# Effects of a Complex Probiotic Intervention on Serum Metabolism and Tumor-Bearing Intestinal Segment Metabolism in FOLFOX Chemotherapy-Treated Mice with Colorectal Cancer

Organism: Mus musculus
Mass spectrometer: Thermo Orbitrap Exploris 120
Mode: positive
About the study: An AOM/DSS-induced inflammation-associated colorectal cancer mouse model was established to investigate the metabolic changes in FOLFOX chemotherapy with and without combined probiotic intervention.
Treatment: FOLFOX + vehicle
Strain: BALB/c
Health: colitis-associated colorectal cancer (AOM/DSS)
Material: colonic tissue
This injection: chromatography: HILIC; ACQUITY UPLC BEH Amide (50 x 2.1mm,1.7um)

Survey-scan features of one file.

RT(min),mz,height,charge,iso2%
0.56,840.587,1.9e6,1,-
0.56,846.639,1.5e6,1,-
0.56,214.253,1.3e6,-,-
0.56,88.076,1.1e6,-,-
0.56,231.134,1.0e6,1,-
0.56,117.102,6.0e5,-,-
0.56,87.176,5.6e5,-,-
0.56,90.733,5.0e5,-,-
0.56,87.055,4.2e5,-,-
0.56,238.089,3.7e5,-,-
0.57,780.589,3.0e6,1,-
0.57,848.653,2.0e6,1,-
0.57,788.557,1.9e6,1,-
0.57,89.619,1.9e6,-,-
0.57,850.668,1.7e6,1,-
0.57,87.842,1.6e6,-,-
0.57,85.287,1.6e6,-,-
0.57,90.957,1.5e6,-,-
0.57,87.064,1.5e6,-,-
0.57,88.066,1.4e6,-,-
0.57,520.332,1.4e6,-,-
0.57,764.559,1.4e6,1,-
0.57,872.554,1.3e6,-,-
0.57,890.660,1.2e6,-,-
0.57,800.556,1.1e6,-,-
0.57,802.573,7.9e5,-,-
0.57,88.178,6.9e5,-,-
0.57,153.066,6.0e5,-,-
0.57,86.172,4.5e5,-,-
0.57,86.285,4.1e5,-,-
0.57,453.209,3.2e5,-,-
0.58,89.955,3.1e6,-,-
0.58,92.845,2.1e6,-,-
0.58,89.731,2.0e6,-,-
0.58,90.290,1.9e6,-,-
0.58,88.401,1.8e6,-,-
0.58,221.113,1.8e6,-,-
0.58,92.510,1.7e6,-,-
0.58,824.610,1.7e6,1,-
0.58,846.540,1.6e6,1,-
0.58,822.596,1.6e6,1,-
0.58,92.958,1.1e6,-,-
0.58,738.542,1.1e6,1,-
0.58,762.543,9.4e5,1,-
0.58,92.621,9.2e5,-,-
0.58,83.394,8.6e5,-,-
0.58,86.061,7.3e5,-,-
0.58,93.182,6.3e5,-,-
0.58,92.286,6.0e5,-,-
0.58,870.540,5.5e5,-,-
0.58,93.069,5.5e5,-,-
0.58,842.658,5.2e5,1,-
0.58,83.506,4.1e5,-,-
0.58,762.480,3.4e5,-,-
0.59,332.331,2.2e6,1,-
0.59,844.524,1.9e6,1,-
0.59,828.550,1.9e6,1,-
0.59,83.170,1.2e6,-,-
0.59,85.399,1.1e6,-,-
0.59,80.503,1.0e6,-,-
0.59,746.512,9.0e5,1,-
0.59,173.092,8.8e5,-,-
0.59,83.282,5.7e5,-,-
0.59,564.358,5.2e5,-,-
0.59,80.615,4.5e5,-,-
0.59,203.102,4.5e5,-,-
0.59,83.618,4.2e5,-,-
0.59,202.652,3.8e5,-,-
0.59,88.510,3.0e5,-,-
0.60,797.586,3.0e6,1,20
0.60,84.397,1.8e6,-,-
0.60,740.558,9.9e5,1,-
0.60,86.729,4.2e5,-,-
0.60,90.402,4.1e5,-,-
0.60,195.644,3.5e5,-,-
0.61,87.512,3.1e6,1,-
0.61,822.538,1.9e6,-,-
0.61,298.346,8.8e5,-,-
0.61,85.623,5.5e5,-,-
0.61,90.291,5.0e5,-,-
0.61,87.736,4.8e5,-,-
0.61,82.509,2.8e5,-,-
0.61,85.735,2.8e5,-,-
0.62,87.288,2.9e6,-,-
0.62,790.536,2.8e6,1,-
0.62,824.553,1.8e6,1,29
0.62,800.611,9.2e5,1,-
0.62,87.624,8.6e5,-,-
0.63,774.598,3.1e6,1,12
0.63,716.558,2.4e6,1,-
0.63,82.957,1.5e6,-,-
0.63,184.073,1.1e6,-,-
0.63,168.065,9.7e5,-,-
0.63,778.533,9.0e5,1,-
0.63,82.733,8.3e5,-,-
0.63,722.511,6.2e5,-,-
0.63,85.395,4.6e5,-,-
0.63,784.077,4.5e5,-,-
0.63,714.542,4.5e5,-,-
0.63,82.844,4.2e5,-,-
0.63,390.336,3.2e5,-,-
0.64,368.352,2.3e6,1,-
0.64,728.558,1.8e6,1,-
0.64,284.331,1.6e6,1,-
0.64,84.733,1.3e6,-,-
0.64,84.062,1.1e6,-,-
0.64,795.569,8.5e5,-,-
0.64,302.305,7.8e5,-,-
0.64,791.622,7.4e5,-,-
0.64,83.068,6.4e5,-,-
0.64,367.339,4.2e5,-,-
0.64,370.367,4.1e5,-,-
0.64,190.148,2.9e5,-,-
0.64,608.384,2.7e5,-,-
0.66,84.081,1.3e6,-,-
0.66,366.336,9.3e5,-,-
0.66,729.525,7.4e5,-,-
0.66,256.300,5.3e5,-,-
0.66,168.113,5.0e5,-,-
0.66,184.206,4.8e5,-,-
0.66,189.644,3.3e5,-,-
0.67,797.528,1.8e6,-,-
0.67,770.509,1.5e6,-,-
0.67,340.320,9.9e5,1,-
0.67,761.496,8.9e5,1,-
0.67,760.465,8.1e5,-,-
0.67,788.521,4.7e5,-,-
0.67,79.842,3.7e5,-,-
0.67,770.061,3.1e5,-,-
0.67,84.947,2.9e5,-,-
0.67,364.320,2.5e5,-,-
0.68,700.526,1.7e6,1,-
0.68,314.305,5.9e5,-,-
0.68,81.171,5.6e5,-,-
0.68,771.066,5.0e5,1,-
0.68,783.069,3.7e5,-,-
0.68,738.506,3.6e5,1,-
0.68,269.160,3.5e5,-,-
0.68,82.953,3.4e5,-,-
0.69,702.542,2.6e6,1,-
0.69,81.507,1.8e6,-,-
0.69,228.268,1.1e6,1,-
0.69,372.243,1.1e6,1,-
0.69,674.511,4.7e5,-,-
0.69,705.559,3.3e5,-,-
0.70,728.520,1.5e6,-,-
0.70,714.506,5.8e5,1,-
0.70,702.506,4.7e5,1,-
0.70,81.842,4.4e5,-,-
0.70,82.729,3.4e5,-,-
0.70,752.520,3.2e5,-,-
0.70,652.412,3.1e5,-,-
0.70,80.062,2.8e5,-,-
0.70,707.572,2.6e5,-,-
0.70,314.341,2.5e5,-,-
0.71,81.731,2.2e6,-,-
0.71,300.191,1.4e6,1,-
0.71,690.542,7.9e5,1,-
0.71,78.616,4.4e5,-,-
0.72,692.558,1.8e6,1,-
0.72,113.071,1.4e6,-,-
0.72,299.080,4.8e5,-,-
0.72,163.042,4.7e5,-,-
0.72,302.171,3.9e5,-,-
0.72,454.389,2.8e5,-,-
0.73,717.525,1.9e6,-,-
0.73,78.505,1.2e6,-,-
0.73,692.521,8.0e5,1,-
0.73,358.227,6.5e5,-,-
0.73,826.596,4.4e5,-,-
0.73,339.289,3.1e5,-,-
0.73,337.273,3.1e5,-,-
0.73,81.045,3.0e5,-,-
0.74,226.180,1.5e6,1,-
0.74,270.315,1.3e6,1,-
0.74,244.190,9.4e5,-,-
0.74,734.501,6.2e5,-,-
0.74,150.055,5.2e5,-,-
0.74,99.055,4.9e5,-,-
0.74,511.302,4.2e5,-,-
0.74,540.446,2.6e5,-,-
0.74,320.145,2.4e5,-,-
0.75,318.300,1.6e6,-,-
0.75,678.505,1.2e6,1,-
0.75,529.530,6.7e5,-,-
0.75,690.506,6.6e5,1,-
0.75,337.237,5.5e5,-,-
0.75,189.087,3.9e5,-,-
0.75,242.113,2.5e5,-,-
0.77,177.087,3.1e6,-,-
0.77,251.077,1.2e6,-,-
0.77,212.118,8.8e5,-,-
0.77,246.097,8.3e5,-,-
0.77,509.287,5.1e5,-,-
0.77,120.065,4.4e5,-,-
0.77,813.680,3.3e5,-,-
0.77,264.107,2.9e5,-,-
0.77,482.404,2.8e5,-,-
0.77,452.221,2.7e5,-,-
0.78,173.071,3.1e6,1,-
0.78,217.118,2.0e6,-,-
0.78,274.274,2.0e6,1,-
0.78,428.373,1.2e6,1,-
0.78,159.076,8.6e5,-,-
0.78,448.342,6.3e5,1,-
0.78,430.404,3.5e5,-,-
0.78,286.089,3.4e5,-,-
0.78,320.294,2.8e5,-,-
0.78,122.071,2.8e5,-,-
0.79,166.050,6.1e5,-,-
0.79,800.579,3.9e5,-,-
0.79,187.107,3.4e5,-,-
0.79,842.627,3.4e5,-,-
0.79,545.271,3.4e5,-,-
0.80,108.055,2.7e6,1,-
0.80,242.284,2.3e6,1,-
0.80,214.118,1.1e6,-,-
0.80,731.607,6.0e5,-,-
0.80,729.595,3.9e5,-,-
0.80,294.119,3.7e5,-,-
0.81,232.129,1.7e6,-,-
0.81,189.066,9.8e5,-,-
0.81,200.237,9.8e5,1,-
0.81,215.102,9.0e5,-,-
0.81,426.357,8.0e5,1,-
0.81,346.331,7.9e5,-,-
0.81,701.562,5.7e5,-,-
0.81,282.119,5.4e5,-,-
0.81,802.594,5.3e5,1,-
0.81,267.108,3.4e5,-,-
0.81,99.091,3.0e5,-,-
0.81,868.642,3.0e5,1,-
0.82,286.310,1.5e6,1,-
0.82,231.058,7.5e5,-,-
0.82,167.081,3.9e5,-,-
0.82,126.102,3.3e5,-,-
0.82,349.154,3.3e5,-,-
0.82,145.072,3.1e5,-,-
0.82,78.175,2.5e5,-,-
0.82,246.069,2.5e5,-,-
0.83,75.100,6.9e5,-,-
0.83,440.300,4.8e5,-,-
0.84,248.124,6.2e5,-,-
0.84,281.095,4.9e5,-,-
0.84,112.058,4.6e5,-,-
0.84,191.081,4.2e5,-,-
0.84,444.331,4.1e5,-,-
0.84,497.279,3.4e5,-,-
0.85,175.082,7.4e5,-,-
0.85,149.071,5.7e5,-,-
0.85,426.148,4.2e5,-,-
0.85,388.269,3.5e5,-,-
0.85,214.253,3.1e5,-,-
0.85,393.225,3.0e5,-,-
0.87,235.119,1.6e6,1,-
0.87,129.066,4.6e5,-,-
0.87,221.092,3.4e5,-,-
0.87,146.060,2.4e5,-,-
0.87,513.318,2.4e5,-,-
0.88,326.088,9.5e5,1,-
0.88,110.071,8.9e5,-,-
0.88,303.166,7.5e5,-,-
0.88,180.087,6.2e5,-,-
0.88,142.035,3.3e5,-,-
0.88,367.172,3.2e5,-,-
0.88,197.064,3.2e5,-,-
0.88,317.182,3.0e5,-,-
0.88,341.122,2.8e5,-,-
0.89,260.160,1.8e6,-,-
0.89,132.102,5.7e5,-,-
0.89,400.306,4.9e5,-,-
0.89,104.070,2.8e5,-,-
0.89,319.226,2.7e5,-,-
0.89,284.294,2.7e5,-,-
0.89,72.081,2.5e5,-,-
0.90,95.060,1.8e6,-,-
0.90,136.087,9.1e5,-,-
0.90,112.087,6.3e5,-,-
0.90,300.289,6.2e5,-,-
0.90,272.294,5.2e5,-,-
0.90,290.134,4.1e5,-,-
0.90,282.279,3.5e5,-,-
0.91,262.139,1.7e6,1,-
0.91,317.211,9.9e5,1,-
0.91,155.095,8.2e5,-,-
0.91,313.154,7.1e5,1,-
0.91,240.095,6.3e5,-,-
0.91,97.076,4.7e5,-,-
0.91,256.069,4.5e5,-,-
0.91,356.104,4.1e5,-,-
0.91,167.048,3.5e5,-,-
0.91,125.038,3.0e5,-,-
0.91,340.129,2.9e5,-,-
0.91,104.992,2.5e5,-,-
0.91,129.102,2.4e5,-,-
0.92,485.287,2.2e6,1,6
0.92,165.051,2.0e6,-,-
0.92,467.277,1.3e6,1,-
0.92,181.028,1.2e6,-,-
0.92,335.221,1.1e6,1,-
0.92,140.002,1.0e6,-,-
0.92,371.229,9.3e5,1,-
0.92,137.046,8.2e5,-,-
0.92,199.001,6.6e5,-,-
0.92,316.284,6.2e5,-,-
0.92,175.086,4.9e5,-,-
0.92,273.090,4.8e5,-,-
0.92,523.243,4.3e5,1,-
0.92,97.039,3.9e5,-,-
0.92,313.273,3.1e5,-,-
0.92,449.266,3.0e5,-,-
0.92,239.186,2.8e5,-,-
0.93,288.155,2.1e6,1,-
0.93,407.240,1.6e6,1,-
0.93,423.214,9.6e5,1,-
0.93,400.342,7.5e5,1,-
0.93,86.060,6.1e5,-,-
0.93,507.269,5.8e5,1,-
0.93,88.076,3.9e5,-,-
0.93,432.419,3.0e5,-,-
0.93,128.082,2.8e5,-,-
0.93,278.134,2.6e5,-,-
0.93,530.345,2.5e5,-,-
0.94,271.140,4.3e5,-,-
0.94,446.399,2.6e5,-,-
0.95,186.221,2.4e6,1,-
0.96,170.092,1.4e6,1,-
0.96,283.103,1.0e6,-,-
0.96,248.124,7.2e5,-,-
0.96,321.059,5.6e5,-,-
0.96,305.085,2.9e5,-,-
0.96,169.060,2.8e5,-,-
0.96,157.097,2.7e5,-,-
0.98,151.061,1.9e6,1,-
0.98,183.061,4.7e5,-,-
0.99,244.129,2.1e6,1,8
0.99,119.081,8.5e5,-,-
0.99,74.060,7.5e5,-,-
1.00,150.112,2.3e6,1,-
1.00,272.160,1.8e6,1,-
1.00,70.029,1.2e6,-,-
1.00,334.155,1.1e6,1,-
1.00,498.401,6.0e5,1,-
1.00,122.081,5.0e5,-,-
1.00,88.050,2.9e5,-,-
1.00,124.024,2.9e5,-,-
1.02,158.165,4.3e5,-,-
1.03,83.060,2.1e6,1,-
1.03,270.085,1.1e6,-,-
1.03,254.111,8.1e5,-,-
1.03,222.019,7.6e5,-,-
1.03,307.074,6.2e5,1,-
1.03,375.130,3.5e5,-,-
1.03,650.439,2.6e5,-,-
1.04,130.159,2.6e6,1,-
1.04,453.343,1.5e6,1,7
1.04,416.300,1.1e6,1,-
1.04,305.153,5.0e5,-,-
1.04,350.211,4.9e5,-,-
1.04,206.046,4.3e5,-,-
1.04,239.102,3.8e5,-,-
1.04,161.071,2.9e5,-,-
1.04,171.055,2.8e5,-,-
1.04,409.199,2.7e5,-,-
1.04,323.109,2.5e5,-,-
1.04,175.050,2.5e5,-,-
1.05,262.139,1.4e6,-,-
1.05,331.205,1.2e6,1,-
1.05,87.055,5.5e5,-,-
1.05,177.066,5.4e5,-,-
1.05,140.118,4.9e5,-,-
1.05,398.290,4.6e5,-,-
1.05,326.215,3.5e5,-,-
1.05,245.113,3.1e5,-,-
1.05,96.922,2.8e5,-,-
1.05,340.107,2.5e5,-,-
1.06,125.071,5.4e5,-,-
1.06,229.122,3.2e5,-,-
1.08,79.230,4.2e5,-,-
1.08,720.019,3.2e5,-,-
1.09,204.098,8.0e5,-,-
1.09,741.098,6.9e5,-,-
1.09,731.999,6.5e5,-,-
1.09,735.993,6.3e5,-,-
1.09,739.101,6.0e5,-,-
1.09,79.008,5.5e5,-,-
1.09,235.107,5.5e5,-,-
1.09,79.452,5.1e5,-,-
1.09,730.002,3.9e5,-,-
1.09,718.022,3.7e5,-,-
1.09,716.024,3.6e5,-,-
1.09,737.104,3.1e5,-,-
1.09,226.079,2.9e5,-,-
1.09,242.054,2.8e5,-,-
1.10,236.113,1.5e6,1,-
1.10,733.996,7.7e5,-,-
1.10,186.076,4.7e5,-,-
1.10,737.990,3.9e5,-,-
1.10,267.058,3.2e5,-,-
1.10,745.092,2.9e5,-,-
